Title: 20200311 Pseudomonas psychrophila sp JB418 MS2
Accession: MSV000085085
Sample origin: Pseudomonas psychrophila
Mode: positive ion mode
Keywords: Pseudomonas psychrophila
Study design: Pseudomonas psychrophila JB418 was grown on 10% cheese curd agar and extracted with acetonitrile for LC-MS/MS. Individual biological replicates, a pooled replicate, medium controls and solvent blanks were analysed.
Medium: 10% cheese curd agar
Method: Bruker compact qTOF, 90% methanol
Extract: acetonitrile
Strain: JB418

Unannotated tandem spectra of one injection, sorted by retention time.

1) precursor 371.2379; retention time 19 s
# W [≤ 5 %]
154.0765; 167.1185; 237.1344
# M [5–25 %]
194.1261; 196.1138; 255.1633; 256.1643
# VS [> 60 %]
195.1126; 254.1617

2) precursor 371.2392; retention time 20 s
# M [5–25 %]
167.1227; 176.0607; 192.9693; 194.1404; 196.1192; 206.9333; 220.0335; 255.1643
# VS [> 60 %]
195.1147; 254.1606

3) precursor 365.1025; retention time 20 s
# W [≤ 5 %]
176.0711; 185.0423; 195.1184; 214.0049; 254.1648; 305.1282
# M [5–25 %]
203.0529; 305.0832; 347.0926
# VS [> 60 %]
365.1060

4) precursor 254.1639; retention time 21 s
# W [≤ 5 %]
165.0672; 177.0105; 193.0982; 197.0411
# M [5–25 %]
154.0716; 166.1345; 168.1209; 196.1194
# S [25–60 %]
167.1207
# VS [> 60 %]
195.1135

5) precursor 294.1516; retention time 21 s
# M [5–25 %]
156.0968; 164.1054; 168.0964; 170.1191; 210.1057; 211.1154
# S [25–60 %]
157.0388; 161.0720; 212.1294
# VS [> 60 %]
230.1404

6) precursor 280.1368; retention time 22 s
# M [5–25 %]
156.1080; 158.1158; 187.9827; 196.1013; 198.1819
# S [25–60 %]
152.0545; 161.0693; 198.1100
# VS [> 60 %]
150.0887; 216.1245

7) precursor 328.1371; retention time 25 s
# M [5–25 %]
166.0849; 174.0978; 246.1156
# S [25–60 %]
161.0691; 162.0921; 171.0788; 244.0919; 292.1216
# VS [> 60 %]
198.0915; 264.1231

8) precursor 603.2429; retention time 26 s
# M [5–25 %]
321.1428; 321.1908; 357.2133; 442.1708; 567.2416
# S [25–60 %]
279.1344; 281.1139; 358.1444; 405.1583
# VS [> 60 %]
357.1431

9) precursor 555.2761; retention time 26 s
# M [5–25 %]
164.1070; 196.1126; 196.1330; 307.1713; 310.1780; 375.2203; 392.1915
# S [25–60 %]
339.1914; 357.2014
# VS [> 60 %]
309.1799

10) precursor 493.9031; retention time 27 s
# M [5–25 %]
145.0460; 168.0738; 266.1279; 294.1335; 457.7647
# S [25–60 %]
312.1336; 473.1814
# VS [> 60 %]
310.1299; 311.1336; 474.1944

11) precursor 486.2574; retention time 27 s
# M [5–25 %]
259.0991
# S [25–60 %]
178.0872; 226.1199; 244.1011; 258.1078; 264.1195; 276.1175; 373.1652
# VS [> 60 %]
292.1168; 310.1272

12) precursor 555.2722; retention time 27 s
# M [5–25 %]
150.0900; 164.1073; 230.1376; 231.1705; 307.1660; 339.1851; 357.2023; 375.2149
# S [25–60 %]
310.1835
# VS [> 60 %]
309.1824

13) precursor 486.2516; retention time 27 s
# M [5–25 %]
178.0866; 264.1280; 277.0044
# S [25–60 %]
183.1572; 258.1032; 259.0970; 373.1705
# VS [> 60 %]
226.1218; 292.1223; 310.1260

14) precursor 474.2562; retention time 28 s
# M [5–25 %]
183.1129; 185.1615; 213.1617; 228.0532; 228.1353; 246.1452; 264.1144; 377.2388
# S [25–60 %]
229.1238
# VS [> 60 %]
201.1230

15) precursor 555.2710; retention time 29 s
# M [5–25 %]
231.1739; 271.1717; 307.1639; 339.1844; 375.2162; 392.1850
# S [25–60 %]
196.1332; 310.1763; 357.2044
# VS [> 60 %]
309.1819

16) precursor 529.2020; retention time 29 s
# M [5–25 %]
168.0817; 202.0786; 205.0927
# S [25–60 %]
156.0799; 188.0707; 276.1221; 331.1246; 332.1102; 349.1424
# VS [> 60 %]
229.0991

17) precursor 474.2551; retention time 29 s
# M [5–25 %]
156.1002; 169.1370; 183.1104; 185.1653; 202.1207; 211.1067; 228.1383; 390.2082
# S [25–60 %]
229.1202
# VS [> 60 %]
201.1237

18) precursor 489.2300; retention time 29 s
# M [5–25 %]
166.0876; 226.0838; 244.1317; 282.1407; 311.1234
# S [25–60 %]
216.0960; 244.0926; 264.1238; 292.1177
# VS [> 60 %]
310.1287

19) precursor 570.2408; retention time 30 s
# M [5–25 %]
183.1125; 199.1042; 271.1304; 273.1223
# S [25–60 %]
187.1064; 246.1493; 288.1540; 324.1668
# VS [> 60 %]
212.0927; 229.1176

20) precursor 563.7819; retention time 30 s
# M [5–25 %]
153.1067; 176.1240; 214.1270; 246.1300; 282.0039; 440.7196; 504.2432; 559.0323
# S [25–60 %]
245.1317
# VS [> 60 %]
244.1272

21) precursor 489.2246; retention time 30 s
# M [5–25 %]
212.0909; 227.0743; 264.1204; 311.1317
# S [25–60 %]
166.0872; 178.0874; 216.0986; 244.0969; 292.1124
# VS [> 60 %]
310.1286

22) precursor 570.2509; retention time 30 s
# M [5–25 %]
166.0891; 288.1494; 307.1251
# S [25–60 %]
187.1097; 200.1408; 212.0975; 246.1377; 271.1267; 324.1555
# VS [> 60 %]
229.1142

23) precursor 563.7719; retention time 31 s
# M [5–25 %]
147.0814; 153.1004; 155.1225; 227.1008; 245.1346; 291.2778; 440.7258; 455.2339; 504.2683
# VS [> 60 %]
244.1295

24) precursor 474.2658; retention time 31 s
# M [5–25 %]
150.0649; 202.1306; 202.1520; 211.1054; 213.1523; 230.1213
# S [25–60 %]
183.1132; 229.1211; 246.1414
# VS [> 60 %]
201.1225

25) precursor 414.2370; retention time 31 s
# M [5–25 %]
157.1057; 183.1503; 227.1020; 230.9467; 231.1419; 245.1387; 259.0448
# S [25–60 %]
244.1602
# VS [> 60 %]
147.0795; 244.1287

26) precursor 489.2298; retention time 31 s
# M [5–25 %]
178.0881; 229.1188
# S [25–60 %]
183.0762; 198.0892; 216.0990; 244.1019; 292.1121; 340.1523; 342.0909
# VS [> 60 %]
310.1245

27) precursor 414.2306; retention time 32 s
# M [5–25 %]
148.0832; 198.8894; 223.1421; 227.1228; 242.8576; 310.0168; 366.7169; 371.1517
# VS [> 60 %]
147.0790; 244.1340

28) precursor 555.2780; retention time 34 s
# M [5–25 %]
150.0962; 164.1084; 231.1756; 307.1638; 310.1867; 339.2013; 357.2050; 375.2175
# S [25–60 %]
182.1175
# VS [> 60 %]
309.1825

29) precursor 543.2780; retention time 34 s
# S [25–60 %]
198.1210; 244.1319; 258.1049; 259.0969; 357.1418; 373.2019; 374.1630
# VS [> 60 %]
226.1171; 276.1225; 373.1668

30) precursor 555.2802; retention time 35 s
# M [5–25 %]
150.0965; 182.1210; 231.1711; 307.1668; 310.1852; 339.1944; 340.1833; 357.1998; 375.2150
# VS [> 60 %]
309.1814
